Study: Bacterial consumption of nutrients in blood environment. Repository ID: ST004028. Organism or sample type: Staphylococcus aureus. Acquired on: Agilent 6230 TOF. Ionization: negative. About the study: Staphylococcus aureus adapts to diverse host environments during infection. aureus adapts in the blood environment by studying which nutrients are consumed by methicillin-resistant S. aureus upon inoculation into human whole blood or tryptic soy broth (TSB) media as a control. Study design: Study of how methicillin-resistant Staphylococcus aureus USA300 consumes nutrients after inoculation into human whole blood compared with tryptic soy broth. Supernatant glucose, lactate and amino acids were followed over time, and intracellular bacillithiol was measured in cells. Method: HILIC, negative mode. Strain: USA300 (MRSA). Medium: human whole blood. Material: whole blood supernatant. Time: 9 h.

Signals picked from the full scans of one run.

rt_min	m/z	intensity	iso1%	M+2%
0.98	599.325	6.9e4	35	-
0.98	505.327	6.9e4	-	-
0.98	573.307	6.8e4	40	-
0.98	549.302	6.7e4	-	-
0.98	525.256	6.7e4	31	-
0.98	535.393	6.6e4	-	-
0.98	531.371	6.6e4	32	-
0.98	256.876	6.4e4	-	-
0.98	601.339	6.4e4	37	-
0.98	575.319	6.2e4	31	-
0.98	647.379	6.0e4	-	-
0.98	591.321	6.0e4	-	-
0.98	254.980	5.6e4	-	-
0.98	649.390	5.5e4	39	-
0.98	525.335	5.4e4	45	-
0.98	565.297	5.2e4	-	-
0.98	531.286	5.2e4	35	-
0.98	597.320	5.1e4	32	-
0.98	237.984	5.1e4	-	-
0.98	565.433	4.9e4	-	-
0.98	603.346	4.9e4	-	-
0.98	593.326	4.8e4	-	-
0.98	549.445	4.8e4	46	-
0.98	609.442	4.6e4	-	-
0.98	495.395	4.6e4	-	-
0.98	497.319	4.4e4	-	-
0.98	589.442	4.3e4	-	-
0.98	615.452	4.0e4	-	-
0.98	615.330	4.0e4	-	-
0.98	437.327	3.9e4	-	-
0.98	459.321	3.9e4	-	-
0.98	439.338	3.9e4	-	-
0.98	547.425	3.7e4	-	-
0.98	645.374	3.6e4	-	-
0.98	651.403	3.5e4	-	-
0.98	563.421	3.5e4	-	-
0.98	423.328	3.4e4	-	-
0.98	545.410	3.2e4	-	-
0.98	585.421	3.2e4	-	-
1.00	173.007	7.7e6	7	-
